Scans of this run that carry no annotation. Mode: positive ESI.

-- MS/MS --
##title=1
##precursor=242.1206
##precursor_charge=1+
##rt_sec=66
Ion m/z, I %
80.968, 24
123.938, 4
152.184, 7
156.918, 17
169.115, 5
170.909, 13
182.066, 100
183.176, 32
195.148, 9
196.003, 22
200.112, 97
201.000, 6
209.950, 20
214.219, 27
215.213, 5
224.246, 57
225.100, 40

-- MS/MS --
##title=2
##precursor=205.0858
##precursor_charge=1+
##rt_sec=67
Ion m/z, I %
105.022, 20
109.114, 20
121.140, 10
123.107, 5
146.927, 6
149.118, 100
159.073, 59
163.171, 34
163.989, 26
169.114, 14
176.959, 34

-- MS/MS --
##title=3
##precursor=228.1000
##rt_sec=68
Ion m/z, I %
88.041, 4
100.095, 5
108.138, 7
129.090, 16
148.086, 3
151.133, 9
155.810, 7
156.939, 4
166.100, 5
168.123, 20
169.117, 2
170.195, 17
175.181, 16
184.007, 4
186.200, 10
187.227, 10
192.118, 21
193.187, 91
199.987, 11
204.822, 6
209.074, 14
209.984, 71
211.262, 100

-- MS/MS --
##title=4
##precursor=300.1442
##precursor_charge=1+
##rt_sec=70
Ion m/z, I %
108.018, 5
141.180, 4
168.066, 17
194.957, 9
214.980, 15
221.267, 3
226.040, 5
228.190, 7
239.116, 8
239.999, 18
241.085, 25
241.952, 15
254.109, 15
257.136, 5
258.184, 12
259.029, 4
263.842, 9
265.054, 11
269.972, 8
282.171, 96
283.263, 100
298.352, 3

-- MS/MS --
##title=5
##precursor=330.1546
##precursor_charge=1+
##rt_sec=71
Ion m/z, I %
73.073, 10
111.140, 9
138.175, 5
145.113, 22
159.179, 4
175.804, 4
177.195, 4
186.098, 100
186.906, 8
194.965, 4
210.941, 6
213.051, 3
238.178, 19
253.015, 7
253.999, 8
255.156, 15
256.214, 14
258.150, 25
267.087, 17
268.252, 5
270.302, 27
271.006, 21
272.162, 28
273.073, 9
274.138, 3
285.165, 5
285.991, 4
293.919, 23
294.941, 16
302.068, 8
303.972, 4
311.299, 24
312.309, 35
313.193, 22

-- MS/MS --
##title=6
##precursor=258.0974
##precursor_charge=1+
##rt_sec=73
Ion m/z, I %
70.012, 3
81.002, 4
85.068, 4
88.105, 10
93.124, 4
114.129, 5
117.036, 3
123.159, 30
146.173, 8
154.989, 10
169.173, 15
172.163, 11
186.177, 16
188.083, 5
190.197, 12
198.044, 16
198.928, 9
199.856, 45
212.088, 18
216.837, 20
220.157, 5
223.073, 9
226.159, 7
228.080, 4
239.138, 4
240.151, 95
241.201, 100

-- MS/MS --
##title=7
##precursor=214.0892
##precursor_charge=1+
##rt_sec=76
Ion m/z, I %
57.970, 8
58.911, 7
72.074, 12
80.931, 47
95.125, 15
99.044, 6
111.999, 24
123.091, 19
125.146, 6
138.136, 4
141.025, 20
155.036, 19
157.001, 31
157.965, 17
168.170, 5
172.943, 4
185.002, 6
195.221, 38
196.114, 100
197.240, 55
207.918, 12

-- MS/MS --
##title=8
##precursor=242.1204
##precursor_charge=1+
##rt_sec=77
Ion m/z, I %
81.010, 8
88.071, 11
96.118, 3
140.085, 6
156.059, 3
157.029, 9
160.030, 14
163.086, 4
164.205, 5
168.126, 7
173.991, 24
182.111, 75
182.933, 19
185.133, 20
186.231, 7
196.104, 23
197.850, 17
200.094, 16
206.261, 8
210.183, 8
214.230, 8
224.246, 100
225.021, 30
242.121, 7

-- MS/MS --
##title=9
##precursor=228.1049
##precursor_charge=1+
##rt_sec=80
Ion m/z, I %
83.068, 8
96.048, 4
97.098, 11
105.146, 3
119.078, 4
135.083, 11
142.073, 13
154.123, 3
167.176, 9
168.184, 7
169.073, 11
170.099, 30
175.140, 18
182.119, 15
183.150, 17
186.179, 9
187.080, 6
192.037, 25
193.152, 45
210.098, 82
211.177, 100

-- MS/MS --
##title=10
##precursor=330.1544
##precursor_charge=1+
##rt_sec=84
Ion m/z, I %
95.132, 3
123.136, 5
145.135, 19
149.919, 3
152.053, 3
171.180, 3
186.085, 100
207.183, 11
213.189, 8
232.105, 3
237.235, 8
242.124, 8
244.977, 5
248.103, 3
251.867, 4
253.302, 5
256.179, 7
258.133, 19
267.116, 9
268.144, 5
269.989, 17
270.888, 15
272.130, 3
273.271, 5
285.063, 4
287.229, 10
288.017, 3
288.893, 3
289.873, 3
293.963, 12
295.319, 3
302.141, 4
310.192, 4
311.306, 29
312.237, 37
313.143, 47

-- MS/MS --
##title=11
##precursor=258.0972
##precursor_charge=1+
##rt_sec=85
Ion m/z, I %
112.870, 6
128.021, 5
133.130, 7
159.019, 8
168.132, 4
182.993, 2
186.209, 8
194.059, 4
198.102, 79
199.101, 28
199.919, 13
201.077, 12
202.071, 8
213.053, 25
214.178, 6
215.168, 8
216.888, 29
220.015, 17
221.048, 2
221.866, 32
226.281, 10
230.034, 6
234.948, 21
240.010, 97
241.225, 100

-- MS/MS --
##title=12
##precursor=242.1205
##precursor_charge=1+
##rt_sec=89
Ion m/z, I %
81.001, 15
106.039, 31
123.122, 12
127.158, 5
145.079, 18
156.183, 23
157.006, 42
165.095, 16
168.177, 29
170.118, 24
175.017, 5
182.076, 100
183.222, 14
184.998, 8
186.102, 12
189.000, 18
196.186, 16
197.874, 22
199.138, 35
199.970, 43
207.262, 18
214.020, 15
215.060, 15
215.934, 3
224.156, 91
225.073, 49

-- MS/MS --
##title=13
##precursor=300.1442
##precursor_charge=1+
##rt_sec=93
Ion m/z, I %
105.976, 4
137.183, 4
156.039, 10
168.039, 17
180.180, 8
184.094, 14
187.913, 3
199.174, 4
201.002, 7
204.925, 7
222.094, 5
225.178, 18
226.216, 5
233.827, 6
236.973, 7
239.126, 14
240.049, 12
240.992, 6
242.051, 28
254.089, 9
256.163, 6
257.066, 5
258.056, 11
264.319, 19
265.253, 9
268.206, 6
270.215, 6
272.081, 14
279.219, 5
282.088, 100
283.143, 68

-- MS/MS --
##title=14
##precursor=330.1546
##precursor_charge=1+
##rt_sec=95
Ion m/z, I %
131.100, 3
145.118, 32
186.008, 100
187.063, 3
197.070, 3
198.158, 4
199.069, 3
200.091, 7
208.038, 6
213.241, 7
238.188, 6
244.816, 15
247.272, 4
253.268, 15
254.016, 4
255.134, 17
256.294, 14
258.272, 23
267.305, 3
268.233, 13
270.057, 43
270.996, 44
272.168, 29
273.251, 11
274.051, 3
288.879, 5
312.379, 39
313.207, 18
313.870, 4

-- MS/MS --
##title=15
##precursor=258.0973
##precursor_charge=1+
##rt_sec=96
Ion m/z, I %
95.130, 3
106.012, 11
110.068, 5
153.171, 8
164.012, 8
176.207, 11
178.199, 3
186.198, 9
187.112, 5
196.983, 20
198.136, 34
199.206, 9
200.186, 36
212.088, 11
213.877, 6
214.759, 7
216.037, 13
217.010, 9
219.784, 11
225.211, 7
228.004, 9
230.998, 6
240.214, 100
241.169, 71
242.029, 8

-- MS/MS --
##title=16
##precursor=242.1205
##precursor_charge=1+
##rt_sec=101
Ion m/z, I %
85.915, 9
106.107, 23
117.078, 8
124.109, 5
136.113, 7
142.187, 7
157.037, 7
162.022, 15
164.203, 7
170.210, 12
182.157, 71
183.179, 73
185.046, 7
188.107, 4
196.145, 9
198.036, 35
199.970, 6
200.983, 7
204.221, 10
206.120, 29
207.198, 9
214.207, 7
221.234, 14
224.029, 100
225.177, 100
225.880, 6
232.916, 51

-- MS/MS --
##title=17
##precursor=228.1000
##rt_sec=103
Ion m/z, I %
85.030, 4
112.150, 4
122.072, 16
126.121, 9
127.138, 3
129.156, 13
138.061, 4
140.084, 5
142.098, 7
157.205, 10
163.964, 5
164.888, 9
169.077, 4
170.169, 35
175.126, 18
186.821, 14
192.073, 21
193.181, 57
196.070, 5
198.909, 4
200.191, 23
203.089, 7
210.089, 100
211.089, 99

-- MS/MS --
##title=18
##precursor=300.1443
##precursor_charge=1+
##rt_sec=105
Ion m/z, I %
56.925, 9
82.892, 3
106.027, 4
190.106, 4
196.082, 8
200.170, 7
214.908, 17
232.252, 13
232.957, 7
234.169, 7
236.086, 5
240.081, 9
240.890, 10
242.011, 39
242.983, 8
254.289, 8
258.083, 10
258.789, 12
262.015, 7
265.278, 19
270.230, 8
282.192, 100
283.175, 86

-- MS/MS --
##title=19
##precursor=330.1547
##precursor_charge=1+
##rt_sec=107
Ion m/z, I %
106.127, 5
128.982, 4
168.066, 5
169.183, 4
173.163, 3
177.981, 4
186.116, 100
188.104, 3
189.104, 3
199.004, 3
207.075, 29
210.947, 3
213.022, 15
220.119, 5
237.231, 6
238.270, 7
244.857, 9
252.970, 6
257.047, 3
258.062, 16
262.051, 3
268.290, 11
270.174, 10
270.963, 13
272.126, 18
273.003, 4
286.006, 12
287.042, 3
288.913, 4
294.092, 14
294.973, 7
300.342, 3
303.122, 4
311.207, 14
312.040, 61
313.071, 34

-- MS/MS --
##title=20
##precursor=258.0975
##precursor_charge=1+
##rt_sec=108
Ion m/z, I %
67.095, 3
90.107, 19
95.109, 11
128.053, 15
128.976, 16
129.844, 15
156.106, 11
166.991, 4
169.031, 5
171.160, 19
177.225, 12
183.082, 15
185.239, 13
186.153, 17
195.930, 6
198.050, 23
199.151, 30
199.910, 21
200.903, 17
216.875, 55
217.926, 13
222.222, 7
235.026, 20
240.101, 31
241.135, 100

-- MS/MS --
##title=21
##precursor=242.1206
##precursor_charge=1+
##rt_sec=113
Ion m/z, I %
80.986, 14
130.101, 5
153.103, 14
157.010, 11
165.088, 6
167.147, 5
171.014, 8
177.967, 10
181.214, 9
182.111, 43
183.225, 14
184.890, 7
195.065, 5
198.114, 3
199.098, 11
200.071, 36
207.197, 12
214.091, 12
221.098, 7
224.279, 100

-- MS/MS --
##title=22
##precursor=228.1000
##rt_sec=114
Ion m/z, I %
82.082, 10
107.101, 3
107.986, 6
124.106, 11
149.134, 3
150.186, 7
151.131, 4
163.905, 3
165.072, 3
166.041, 8
168.180, 6
170.174, 14
170.819, 7
175.220, 15
192.238, 10
193.116, 22
197.983, 5
200.077, 5
209.170, 5
211.115, 100

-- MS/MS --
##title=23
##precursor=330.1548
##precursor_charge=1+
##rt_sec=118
Ion m/z, I %
145.141, 5
157.107, 2
186.132, 24
191.110, 1
197.141, 1
207.213, 4
210.118, 1
238.220, 4
244.964, 3
249.122, 1
250.180, 1
252.039, 1
255.082, 1
256.281, 5
258.180, 6
261.881, 1
267.309, 2
268.241, 1
269.270, 1
270.095, 6
270.986, 3
272.170, 3
272.980, 5
274.302, 1
284.153, 1
289.787, 2
291.822, 1
292.930, 1
294.006, 4
294.874, 2
302.160, 1
302.934, 1
311.321, 7
312.265, 8
313.284, 5
330.154, 100

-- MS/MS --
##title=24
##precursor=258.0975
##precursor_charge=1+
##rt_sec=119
Ion m/z, I %
91.064, 2
92.113, 11
106.086, 6
112.044, 2
156.912, 6
165.999, 5
172.195, 9
182.129, 21
186.073, 11
197.990, 29
199.008, 30
199.934, 26
211.143, 6
216.892, 35
222.234, 10
232.850, 9
239.101, 4
241.134, 100
241.879, 21

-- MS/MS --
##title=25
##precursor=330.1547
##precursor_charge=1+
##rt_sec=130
Ion m/z, I %
97.130, 9
111.061, 4
145.090, 25
164.868, 9
167.109, 6
183.058, 6
186.121, 100
187.241, 5
194.836, 9
195.847, 7
201.972, 10
207.093, 27
211.178, 5
219.108, 5
225.087, 5
232.119, 7
238.272, 20
243.153, 5
252.997, 7
256.187, 11
258.169, 26
267.234, 15
268.185, 5
270.220, 37
270.915, 14
272.147, 17
273.126, 10
281.109, 4
284.264, 4
288.711, 7
295.251, 24
297.137, 5
306.147, 6
311.363, 12
312.218, 60
313.114, 50

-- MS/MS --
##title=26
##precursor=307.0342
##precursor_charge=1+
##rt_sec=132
Ion m/z, I %
126.986, 32
151.025, 5
165.099, 4
181.041, 100
195.034, 90
274.923, 3
289.165, 6

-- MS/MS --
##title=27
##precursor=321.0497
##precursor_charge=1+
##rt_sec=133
Ion m/z, I %
113.000, 6
127.016, 14
165.031, 22
179.047, 5
195.042, 100
196.045, 2
209.058, 3
321.051, 38

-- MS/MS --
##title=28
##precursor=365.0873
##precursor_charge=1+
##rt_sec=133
Ion m/z, I %
185.042, 56
203.053, 100
307.035, 3

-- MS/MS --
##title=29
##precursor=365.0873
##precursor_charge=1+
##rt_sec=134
Ion m/z, I %
133.120, 3
183.203, 2
185.003, 100
203.052, 100
237.134, 2
239.057, 4
289.023, 4
290.065, 2
301.187, 2
304.269, 5
305.133, 6
306.146, 8
307.043, 53
319.240, 6
321.051, 49
322.165, 4
323.234, 2
329.159, 4
332.068, 7
333.304, 8
346.309, 10
347.180, 25
348.211, 6
355.868, 14

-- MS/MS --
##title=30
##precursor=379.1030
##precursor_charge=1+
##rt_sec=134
Ion m/z, I %
127.015, 9
133.087, 4
165.031, 7
179.047, 3
181.026, 22
195.041, 61
203.053, 3
253.047, 24
266.118, 4
289.026, 3
307.034, 29
321.050, 100
348.151, 5
360.111, 4
361.160, 5
362.166, 17

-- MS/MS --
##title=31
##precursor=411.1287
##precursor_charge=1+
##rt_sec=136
Ion m/z, I %
127.016, 27
188.857, 4
197.057, 14
227.068, 100
272.120, 4
293.347, 4
353.078, 17
402.427, 3

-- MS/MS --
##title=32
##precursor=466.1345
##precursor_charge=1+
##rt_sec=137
Ion m/z, I %
114.066, 100
127.015, 17
179.047, 3
197.057, 10
227.068, 57
353.076, 7

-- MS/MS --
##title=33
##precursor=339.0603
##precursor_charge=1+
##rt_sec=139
Ion m/z, I %
101.060, 5
113.000, 66
127.015, 66
165.031, 19
179.047, 7
183.042, 19
197.057, 9
213.052, 100
227.068, 52
297.102, 2
339.060, 4

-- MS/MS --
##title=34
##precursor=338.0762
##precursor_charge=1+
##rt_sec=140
Ion m/z, I %
95.078, 2
159.124, 2
195.125, 3
212.156, 7
213.080, 37
225.144, 3
227.065, 33
230.064, 3
260.074, 3
275.054, 2
278.233, 7
295.184, 2
306.074, 7
307.057, 34
309.186, 2
319.963, 18
321.105, 100

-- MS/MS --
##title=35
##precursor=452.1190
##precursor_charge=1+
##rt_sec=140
Ion m/z, I %
113.000, 4
114.066, 100
127.015, 5
132.077, 81
183.042, 4
197.057, 2
213.052, 27
227.068, 16
339.060, 10

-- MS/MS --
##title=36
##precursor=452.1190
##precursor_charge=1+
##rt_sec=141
Ion m/z, I %
114.007, 15
132.022, 38
338.983, 100

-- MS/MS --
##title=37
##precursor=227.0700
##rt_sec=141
Ion m/z, I %
114.034, 100
126.969, 44
197.071, 3
208.128, 10
209.151, 16
210.190, 49

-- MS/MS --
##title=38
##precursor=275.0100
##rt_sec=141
Ion m/z, I %
113.000, 2
151.016, 3
163.016, 7
165.031, 2
174.955, 1
177.031, 4
177.102, 13
181.026, 1
192.966, 1
195.041, 1
244.998, 2
275.008, 100

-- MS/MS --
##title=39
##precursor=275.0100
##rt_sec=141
Ion m/z, I %
60.920, 7
83.104, 33
104.035, 5
130.096, 5
140.115, 3
145.950, 5
153.169, 3
155.027, 3
159.117, 9
162.979, 35
165.044, 8
175.043, 3
177.093, 83
195.942, 4
197.096, 12
197.829, 3
201.047, 7
212.159, 7
215.096, 27
229.219, 10
229.890, 5
231.054, 2
232.279, 4
233.177, 12
239.122, 3
240.182, 2
242.134, 6
243.257, 17
246.202, 6
247.123, 4
257.097, 100
258.245, 23

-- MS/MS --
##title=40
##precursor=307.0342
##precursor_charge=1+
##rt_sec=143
Ion m/z, I %
126.997, 28
131.124, 4
151.084, 4
165.028, 6
177.186, 2
179.209, 3
181.020, 100
194.153, 4
195.106, 89
224.769, 2
247.254, 4
249.161, 2
261.184, 2
274.142, 2
275.249, 9
277.104, 3
288.248, 3
289.089, 21
290.178, 9
307.038, 8

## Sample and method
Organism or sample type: Homo sapiens
Instrument: LTQ Velos ETD
Material: cerebrospinal fluid
Method: lipidomics LC-MS/MS positive mode
Clinical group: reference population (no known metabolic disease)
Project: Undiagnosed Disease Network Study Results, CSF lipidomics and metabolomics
